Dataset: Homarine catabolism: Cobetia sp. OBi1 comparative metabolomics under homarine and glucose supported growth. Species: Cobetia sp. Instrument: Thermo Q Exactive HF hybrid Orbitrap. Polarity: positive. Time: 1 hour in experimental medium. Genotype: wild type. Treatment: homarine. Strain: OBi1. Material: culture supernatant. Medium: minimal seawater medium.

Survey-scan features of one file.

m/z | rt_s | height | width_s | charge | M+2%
222.076 | 133 | 8.8e4 | 7 | - | -
98.061 | 133 | 8.7e4 | 11 | - | -
121.102 | 133 | 8.7e4 | 5 | - | -
193.098 | 133 | 8.7e4 | 5 | - | -
215.139 | 133 | 8.4e4 | 10 | - | -
226.108 | 133 | 8.4e4 | 7 | - | -
282.134 | 133 | 8.1e4 | 5 | - | -
290.139 | 133 | 8.1e4 | 5 | - | -
207.066 | 133 | 8.1e4 | 5 | - | -
308.150 | 133 | 7.9e4 | 9 | - | -
240.160 | 133 | 7.7e4 | 5 | - | -
349.093 | 133 | 7.6e4 | 9 | - | -
181.097 | 133 | 7.4e4 | 7 | - | -
224.165 | 133 | 7.3e4 | 4 | - | -
250.144 | 133 | 7.3e4 | 9 | - | -
377.124 | 133 | 7.2e4 | 5 | - | -
218.175 | 133 | 7.2e4 | 6 | - | -
294.134 | 133 | 7.1e4 | 7 | - | -
236.092 | 133 | 7.0e4 | 4 | - | -
109.065 | 133 | 7.0e4 | 16 | - | -
237.124 | 133 | 6.9e4 | 6 | - | -
177.066 | 133 | 6.9e4 | 5 | - | -
363.109 | 133 | 6.9e4 | 16 | - | -
274.165 | 133 | 6.7e4 | 16 | - | -
322.166 | 133 | 6.6e4 | 7 | - | -
107.071 | 133 | 6.2e4 | 13 | - | -
306.134 | 133 | 5.9e4 | 5 | - | -
114.055 | 133 | 5.8e4 | 17 | - | -
108.081 | 133 | 5.0e4 | 29 | - | -
230.081 | 133 | 4.7e4 | 7 | - | -
191.082 | 133 | 4.6e4 | 7 | - | -
150.076 | 134 | 2.1e5 | 5 | - | -
186.113 | 134 | 2.0e5 | 5 | - | -
200.128 | 134 | 1.9e5 | 10 | - | -
196.097 | 134 | 1.9e5 | 5 | - | -
190.061 | 134 | 1.9e5 | 4 | - | -
127.087 | 134 | 1.8e5 | 5 | - | -
217.061 | 134 | 1.8e5 | 5 | - | -
156.102 | 134 | 1.8e5 | 5 | - | -
164.071 | 134 | 1.7e5 | 5 | - | -
154.050 | 134 | 1.7e5 | 5 | - | -
153.091 | 134 | 1.7e5 | 5 | - | -
161.071 | 134 | 1.7e5 | 11 | - | -
198.113 | 134 | 1.6e5 | 5 | - | -
144.102 | 134 | 1.5e5 | 7 | - | -
197.129 | 134 | 1.5e5 | 4 | - | -
165.114 | 134 | 1.4e5 | 8 | - | -
218.139 | 134 | 1.4e5 | 5 | - | -
155.070 | 134 | 1.4e5 | 3 | - | -
107.086 | 134 | 1.3e5 | 5 | - | -
182.082 | 134 | 1.3e5 | 6 | - | -
191.045 | 134 | 1.3e5 | 8 | - | -
216.123 | 134 | 1.3e5 | 5 | - | -
125.096 | 134 | 1.2e5 | 8 | - | -
281.150 | 134 | 1.2e5 | 6 | - | -
190.144 | 134 | 1.2e5 | 4 | - | -
228.123 | 134 | 1.2e5 | 5 | - | -
154.087 | 134 | 1.2e5 | 10 | - | -
315.192 | 134 | 1.2e5 | 5 | - | -
238.108 | 134 | 1.2e5 | 5 | - | -
456.148 | 134 | 1.1e5 | 4 | - | -
247.167 | 134 | 1.1e5 | 5 | - | -
254.139 | 134 | 1.1e5 | 5 | - | -
232.097 | 134 | 1.0e5 | 6 | - | -
304.176 | 134 | 1.0e5 | 9 | - | -
142.087 | 134 | 1.0e5 | 16 | - | -
241.060 | 134 | 9.8e4 | 28 | - | -
176.071 | 134 | 9.2e4 | 5 | - | -
170.081 | 134 | 9.0e4 | 7 | - | -
225.124 | 134 | 8.9e4 | 4 | - | -
183.113 | 134 | 8.9e4 | 7 | - | -
224.092 | 134 | 8.7e4 | 6 | - | -
178.050 | 134 | 8.6e4 | 5 | - | -
103.087 | 134 | 8.4e4 | 5 | - | -
375.109 | 134 | 8.2e4 | 5 | - | -
214.061 | 134 | 8.1e4 | 6 | - | -
218.082 | 134 | 8.1e4 | 11 | - | -
267.135 | 134 | 8.1e4 | 7 | - | -
223.108 | 134 | 8.0e4 | 9 | - | -
276.145 | 134 | 7.7e4 | 10 | - | -
139.076 | 134 | 7.5e4 | 9 | - | -
106.066 | 134 | 7.1e4 | 5 | - | -
155.107 | 134 | 6.9e4 | 5 | - | -
206.139 | 134 | 6.9e4 | 11 | - | -
136.040 | 134 | 6.9e4 | 8 | - | -
230.045 | 134 | 6.9e4 | 6 | - | -
136.076 | 134 | 6.8e4 | 21 | - | -
276.123 | 134 | 6.7e4 | 7 | - | -
134.060 | 134 | 6.6e4 | 11 | - | -
310.165 | 134 | 6.6e4 | 10 | - | -
211.108 | 134 | 6.6e4 | 14 | - | -
101.108 | 134 | 6.5e4 | 23 | - | -
246.134 | 134 | 6.4e4 | 9 | - | -
179.082 | 134 | 6.1e4 | 5 | - | -
112.096 | 134 | 6.1e4 | 20 | - | -
298.165 | 134 | 5.5e4 | 7 | - | -
203.082 | 134 | 5.4e4 | 7 | - | -
141.102 | 134 | 5.3e4 | 9 | - | -
288.123 | 134 | 5.3e4 | 12 | - | -
167.082 | 134 | 5.1e4 | 13 | - | -
231.077 | 134 | 5.1e4 | 16 | - | -
294.170 | 134 | 5.0e4 | 5 | - | -
258.134 | 134 | 5.0e4 | 10 | - | -
313.177 | 134 | 4.9e4 | 27 | - | -
359.243 | 135 | 1.6e5 | 6 | - | -
436.048 | 135 | 1.5e5 | 6 | - | -
121.040 | 135 | 1.2e5 | 4 | - | -
188.092 | 135 | 1.1e5 | 16 | - | -
175.051 | 135 | 9.7e4 | 4 | - | -
253.128 | 135 | 8.6e4 | 5 | - | -
135.081 | 135 | 7.8e4 | 15 | - | -
654.267 | 135 | 7.5e4 | 5 | - | -
360.248 | 135 | 6.7e4 | 6 | - | -
112.087 | 135 | 6.3e4 | 8 | - | -
169.097 | 135 | 6.0e4 | 11 | - | -
163.098 | 135 | 5.5e4 | 10 | - | -
173.129 | 136 | 1.2e5 | 7 | - | -
198.088 | 136 | 8.1e4 | 5 | - | -
126.067 | 136 | 7.6e4 | 77 | - | -
270.155 | 136 | 6.9e4 | 5 | - | -
261.076 | 136 | 3.9e4 | 20 | - | -
119.061 | 137 | 1.8e5 | 23 | - | -
106.087 | 137 | 1.7e5 | 72 | - | -
181.109 | 137 | 6.2e4 | 23 | - | -
86.061 | 138 | 2.1e5 | 49 | - | -
94.046 | 138 | 1.9e5 | 25 | - | -
111.067 | 138 | 1.5e5 | 172 | - | -
225.208 | 138 | 1.5e5 | 43 | - | -
315.301 | 138 | 8.3e4 | 26 | - | -
450.195 | 138 | 7.5e4 | 35 | - | -
64.017 | 138 | 6.7e4 | 17 | - | -
166.065 | 138 | 6.5e4 | 29 | - | -
143.082 | 138 | 2.8e4 | 8 | - | -
100.113 | 138 | 1.8e5 | 192 | - | -
156.991 | 138 | 4.5e4 | 43 | - | -
73.066 | 138 | 3.1e4 | 27 | - | -
82.053 | 138 | 2.5e4 | 10 | - | -
477.206 | 139 | 1.9e5 | 41 | 1 | -
360.180 | 139 | 9.6e4 | 161 | - | -
141.051 | 139 | 6.1e4 | 22 | - | -
170.027 | 139 | 2.1e4 | 5 | - | -
134.097 | 139 | 2.1e4 | 10 | - | -
230.248 | 140 | 1.3e5 | 62 | - | -
97.992 | 140 | 7.8e4 | 22 | - | -
91.051 | 140 | 5.2e4 | 86 | - | -
234.077 | 141 | 1.6e5 | 173 | - | -
203.045 | 141 | 4.9e4 | 16 | - | -
71.050 | 141 | 2.3e4 | 5 | - | -
150.113 | 142 | 2.5e4 | 10 | - | -
126.077 | 143 | 3.2e4 | 6 | - | -
117.103 | 143 | 3.0e4 | 9 | - | -
124.044 | 143 | 2.6e4 | 23 | - | -
499.189 | 144 | 1.2e5 | 21 | - | -
263.084 | 144 | 5.2e4 | 64 | - | -
299.044 | 144 | 2.5e4 | 14 | - | -
89.108 | 145 | 1.7e5 | 65 | - | -
139.018 | 145 | 1.3e5 | 29 | - | -
302.115 | 145 | 9.4e4 | 25 | - | -
472.177 | 145 | 3.6e4 | 22 | - | -
129.066 | 145 | 3.4e4 | 11 | - | -
228.233 | 145 | 3.4e4 | 61 | - | -
437.044 | 145 | 3.1e4 | 32 | - | -
180.045 | 145 | 2.7e4 | 15 | - | -
212.212 | 145 | 2.6e4 | 6 | - | -
164.107 | 145 | 2.5e4 | 7 | - | -
112.062 | 146 | 1.0e5 | 18 | - | -
60.058 | 146 | 1.0e5 | 295 | - | -
209.158 | 146 | 3.2e4 | 22 | - | -
114.067 | 146 | 2.8e4 | 15 | - | -
134.072 | 146 | 2.7e4 | 10 | - | -
127.062 | 146 | 2.5e4 | 7 | - | -
126.128 | 146 | 2.1e4 | 12 | - | -
144.080 | 146 | 2.1e4 | 9 | - | -
257.153 | 147 | 3.4e4 | 11 | - | -
142.039 | 147 | 3.3e4 | 21 | - | -
663.454 | 147 | 2.1e4 | 8 | - | -
170.072 | 148 | 8.5e4 | 35 | - | -
283.070 | 148 | 7.4e4 | 24 | - | -
73.085 | 148 | 2.9e4 | 26 | - | -
536.166 | 148 | 2.6e4 | 31 | - | -
375.157 | 148 | 2.3e4 | 16 | - | -
213.094 | 148 | 2.1e4 | 16 | - | -
262.092 | 149 | 8.2e4 | 22 | - | -
205.061 | 149 | 3.9e4 | 21 | - | -
202.217 | 149 | 3.6e4 | 20 | - | -
150.103 | 149 | 3.2e4 | 27 | - | -
240.104 | 149 | 6.1e4 | 7 | - | -
73.040 | 149 | 5.1e4 | 42 | - | -
117.111 | 149 | 4.3e4 | 35 | - | -
250.051 | 149 | 4.2e4 | 30 | - | -
302.306 | 149 | 3.0e4 | 18 | - | -
150.092 | 149 | 2.8e4 | 7 | - | -
114.559 | 150 | 3.3e4 | 6 | - | -
186.186 | 150 | 2.9e4 | 5 | - | -
164.093 | 150 | 2.9e4 | 5 | - | -
141.074 | 150 | 2.6e4 | 9 | - | -
206.082 | 150 | 2.4e4 | 17 | - | -
180.066 | 150 | 2.3e4 | 22 | - | -
151.012 | 151 | 3.9e4 | 37 | - | -
86.097 | 151 | 3.4e4 | 32 | - | -
245.096 | 151 | 2.7e4 | 14 | - | -
163.039 | 152 | 5.0e4 | 25 | - | -
429.016 | 152 | 3.5e4 | 16 | - | -
236.074 | 152 | 2.0e4 | 8 | - | -
178.058 | 153 | 3.7e4 | 139 | - | -
370.963 | 153 | 3.0e4 | 20 | - | -
384.979 | 153 | 2.8e4 | 17 | - | -
143.082 | 153 | 2.7e4 | 7 | - | -
260.150 | 153 | 2.3e4 | 4 | - | -
235.913 | 154 | 1.4e5 | 18 | - | -
89.072 | 154 | 8.8e4 | 26 | - | -
149.014 | 154 | 8.0e4 | 33 | - | -
400.993 | 154 | 3.2e4 | 17 | - | -
212.212 | 154 | 2.5e4 | 8 | - | -
72.045 | 154 | 2.4e4 | 16 | - | -
233.915 | 155 | 1.3e5 | 17 | - | -
103.956 | 155 | 3.8e4 | 17 | - | -
227.919 | 155 | 2.9e4 | 13 | - | -
149.060 | 155 | 2.5e4 | 24 | - | -
355.935 | 156 | 1.3e5 | 24 | - | -
411.990 | 156 | 1.2e5 | 31 | - | -
324.077 | 156 | 1.1e5 | 139 | - | -
413.988 | 156 | 5.9e4 | 26 | - | -
398.994 | 156 | 5.8e4 | 23 | - | -
162.009 | 156 | 5.6e4 | 33 | - | -
164.007 | 156 | 3.5e4 | 24 | - | -
237.912 | 156 | 3.4e4 | 16 | - | -
136.087 | 156 | 3.2e4 | 53 | - | -
203.101 | 156 | 2.8e4 | 20 | - | -
186.197 | 156 | 2.7e4 | 19 | - | -
721.507 | 156 | 2.5e4 | 6 | - | -
88.051 | 157 | 3.6e4 | 45 | - | -
158.097 | 157 | 3.2e4 | 49 | - | -
155.118 | 157 | 2.5e4 | 15 | - | -
94.546 | 157 | 2.4e4 | 5 | - | -
352.260 | 157 | 2.3e4 | 5 | - | -
164.054 | 158 | 3.5e4 | 29 | - | -
75.094 | 158 | 2.2e4 | 20 | - | -
84.058 | 159 | 3.6e4 | 70 | - | -
709.515 | 159 | 3.2e4 | 23 | - | -
198.149 | 159 | 2.3e4 | 8 | - | -
259.148 | 160 | 5.9e4 | 70 | - | -
233.112 | 160 | 2.7e4 | 24 | - | -
215.054 | 160 | 2.6e4 | 17 | - | -
169.002 | 160 | 2.6e4 | 49 | - | -
232.155 | 160 | 2.7e4 | 7 | - | -
164.107 | 160 | 2.2e4 | 13 | - | -
357.968 | 161 | 3.5e4 | 60 | - | -
313.177 | 161 | 3.1e4 | 39 | - | -
220.170 | 161 | 2.8e4 | 23 | - | -
102.067 | 161 | 2.7e4 | 30 | - | -
152.107 | 161 | 2.5e4 | 16 | - | -
196.108 | 161 | 2.4e4 | 6 | - | -
330.264 | 161 | 2.4e4 | 12 | - | -
100.088 | 161 | 2.3e4 | 12 | - | -
172.153 | 162 | 3.1e4 | 50 | - | -
286.213 | 162 | 2.4e4 | 27 | - | -
368.098 | 163 | 6.7e4 | 38 | - | -
369.135 | 163 | 5.8e4 | 107 | - | -
174.186 | 163 | 5.8e4 | 28 | - | -
258.087 | 163 | 3.8e4 | 17 | - | -
160.007 | 163 | 3.2e4 | 20 | - | -
117.103 | 163 | 2.9e4 | 50 | - | -
399.109 | 163 | 2.6e4 | 28 | - | -
133.134 | 163 | 2.4e4 | 10 | - | -
193.134 | 163 | 2.2e4 | 19 | - | -
198.067 | 164 | 7.2e4 | 54 | - | -
244.191 | 164 | 3.7e4 | 140 | - | -
216.124 | 164 | 2.8e4 | 17 | - | -
140.144 | 164 | 2.7e4 | 60 | - | -
232.097 | 165 | 3.7e4 | 20 | - | -
160.097 | 165 | 2.7e4 | 17 | - | -
324.217 | 165 | 2.6e4 | 21 | - | -
178.087 | 165 | 2.5e4 | 14 | - | -
407.051 | 165 | 2.3e4 | 12 | - | -
318.301 | 165 | 2.0e4 | 9 | - | -
421.093 | 165 | 2.0e4 | 6 | - | -
339.182 | 166 | 7.1e4 | 145 | - | -
126.092 | 166 | 3.5e4 | 11 | - | -
208.170 | 166 | 3.0e4 | 57 | - | -
102.034 | 166 | 2.8e4 | 14 | - | -
116.127 | 166 | 2.7e4 | 10 | - | -
340.349 | 166 | 2.4e4 | 21 | - | -
115.095 | 166 | 2.2e4 | 8 | - | -
206.056 | 166 | 2.2e4 | 7 | - | -
201.045 | 166 | 2.2e4 | 8 | - | -
222.113 | 166 | 2.0e4 | 6 | - | -
397.974 | 167 | 3.5e4 | 41 | - | -
464.374 | 167 | 2.9e4 | 13 | - | -
97.042 | 167 | 2.3e4 | 17 | - | -
97.065 | 168 | 2.5e4 | 19 | - | -
663.454 | 169 | 2.3e4 | 13 | - | -
123.117 | 169 | 2.1e4 | 10 | - | -
97.040 | 170 | 2.1e5 | 23 | - | -
105.045 | 170 | 7.5e4 | 15 | - | -
475.298 | 171 | 3.3e4 | 62 | - | -
245.096 | 171 | 3.0e4 | 29 | - | -
70.049 | 171 | 2.5e4 | 13 | - | -
177.066 | 171 | 2.8e4 | 21 | - | -
388.055 | 171 | 2.5e4 | 14 | - | -
168.096 | 172 | 4.5e4 | 36 | - | -
143.082 | 172 | 2.8e4 | 10 | - | -
178.123 | 172 | 2.7e4 | 20 | - | -
412.390 | 172 | 2.4e4 | 17 | - | -
105.045 | 173 | 8.8e4 | 10 | - | -
138.103 | 173 | 2.5e4 | 27 | - | -
196.097 | 173 | 2.2e4 | 6 | - | -
156.045 | 174 | 5.0e4 | 19 | - | -
227.913 | 174 | 2.8e4 | 33 | - | -
230.093 | 174 | 2.4e4 | 27 | - | -
186.197 | 174 | 2.3e4 | 8 | - | -
152.035 | 175 | 3.1e4 | 8 | - | -
384.359 | 175 | 2.3e4 | 19 | - | -
218.139 | 176 | 2.8e4 | 43 | - | -
214.984 | 177 | 3.2e4 | 29 | - | -
302.103 | 177 | 2.8e4 | 18 | - | -
240.077 | 177 | 2.6e4 | 22 | - | -
399.109 | 177 | 2.2e4 | 10 | - | -
131.076 | 178 | 9.2e4 | 17 | - | -
126.092 | 178 | 3.0e4 | 14 | - | -
125.060 | 178 | 2.9e4 | 25 | - | -
384.403 | 179 | 3.8e4 | 162 | - | -
159.113 | 179 | 3.3e4 | 31 | - | -
109.102 | 179 | 3.1e4 | 26 | - | -
407.050 | 179 | 2.3e4 | 10 | - | -
115.095 | 180 | 2.6e4 | 6 | - | -
203.101 | 180 | 2.3e4 | 10 | - | -
334.311 | 180 | 2.3e4 | 11 | - | -
102.067 | 180 | 2.2e4 | 12 | - | -
164.071 | 180 | 2.0e4 | 16 | - | -
141.066 | 181 | 3.4e4 | 85 | - | -
193.134 | 181 | 3.1e4 | 44 | - | -
191.054 | 181 | 3.0e4 | 38 | - | -
278.212 | 181 | 2.8e4 | 30 | - | -
155.118 | 181 | 2.8e4 | 11 | - | -
172.040 | 181 | 2.7e4 | 11 | - | -
721.507 | 181 | 2.4e4 | 12 | - | -
164.107 | 181 | 2.3e4 | 12 | - | -
113.046 | 181 | 2.3e4 | 16 | - | -
252.123 | 181 | 2.1e4 | 11 | - | -
116.127 | 181 | 2.0e4 | 21 | - | -
436.343 | 182 | 4.5e4 | 44 | - | -
126.078 | 182 | 4.4e4 | 25 | - | -
191.129 | 182 | 2.0e4 | 19 | - | -
148.097 | 183 | 1.8e5 | 24 | - | -
134.072 | 183 | 3.6e4 | 42 | - | -
101.060 | 183 | 3.4e4 | 48 | - | -
165.991 | 183 | 2.9e4 | 28 | - | -
279.060 | 183 | 2.9e4 | 31 | - | -
428.276 | 183 | 2.4e4 | 12 | - | -
227.212 | 183 | 2.2e4 | 13 | - | -
169.097 | 183 | 2.1e4 | 9 | - | -
371.093 | 183 | 2.6e4 | 7 | - | -
127.062 | 183 | 2.6e4 | 15 | - | -
114.067 | 183 | 2.2e4 | 11 | - | -
122.072 | 184 | 4.5e4 | 157 | - | -
91.042 | 184 | 3.0e4 | 28 | - | -
68.050 | 185 | 2.6e4 | 19 | - | -
175.039 | 185 | 2.4e4 | 14 | - | -
429.016 | 185 | 2.1e4 | 23 | - | -
202.217 | 186 | 2.5e4 | 13 | - | -
89.072 | 186 | 2.5e4 | 7 | - | -
146.081 | 186 | 2.3e4 | 10 | - | -
95.050 | 187 | 3.0e4 | 51 | - | -
310.311 | 187 | 2.1e4 | 8 | - | -
312.230 | 188 | 3.8e4 | 55 | - | -
121.029 | 188 | 3.7e4 | 71 | - | -
206.082 | 188 | 3.4e4 | 26 | - | -
536.166 | 188 | 3.1e4 | 11 | - | -
204.124 | 188 | 2.5e4 | 6 | - | -
318.301 | 188 | 2.0e4 | 16 | - | -
521.359 | 188 | 2.0e4 | 12 | - | -
238.061 | 188 | 2.0e4 | 4 | - | -
156.066 | 189 | 5.7e4 | 23 | - | -
292.942 | 189 | 4.0e4 | 18 | - | -
97.085 | 189 | 3.9e4 | 142 | - | -
190.070 | 190 | 3.0e4 | 53 | - | -
164.137 | 190 | 2.7e4 | 60 | - | -
301.073 | 191 | 3.1e4 | 42 | - | -
230.093 | 191 | 2.9e4 | 36 | - | -
182.118 | 191 | 2.7e4 | 29 | - | -
412.390 | 191 | 2.7e4 | 16 | - | -
431.385 | 191 | 2.6e4 | 10 | - | -
721.507 | 191 | 2.3e4 | 19 | - | -
237.066 | 191 | 2.2e4 | 15 | - | -
295.128 | 191 | 2.1e4 | 10 | - | -
227.212 | 191 | 2.0e4 | 9 | - | -
216.114 | 192 | 5.0e4 | 130 | - | -
275.118 | 193 | 1.0e5 | 10 | - | -
464.374 | 193 | 5.5e4 | 7 | - | -
158.097 | 193 | 4.2e4 | 9 | - | -
410.375 | 193 | 3.6e4 | 25 | - | -
478.208 | 193 | 2.9e4 | 60 | - | -
108.081 | 193 | 2.9e4 | 37 | - | -
149.071 | 193 | 2.9e4 | 22 | - | -
450.341 | 193 | 2.9e4 | 6 | - | -
134.097 | 193 | 2.4e4 | 8 | - | -
136.040 | 193 | 2.2e4 | 27 | - | -
113.046 | 193 | 2.2e4 | 6 | - | -
382.131 | 194 | 1.1e5 | 141 | - | -
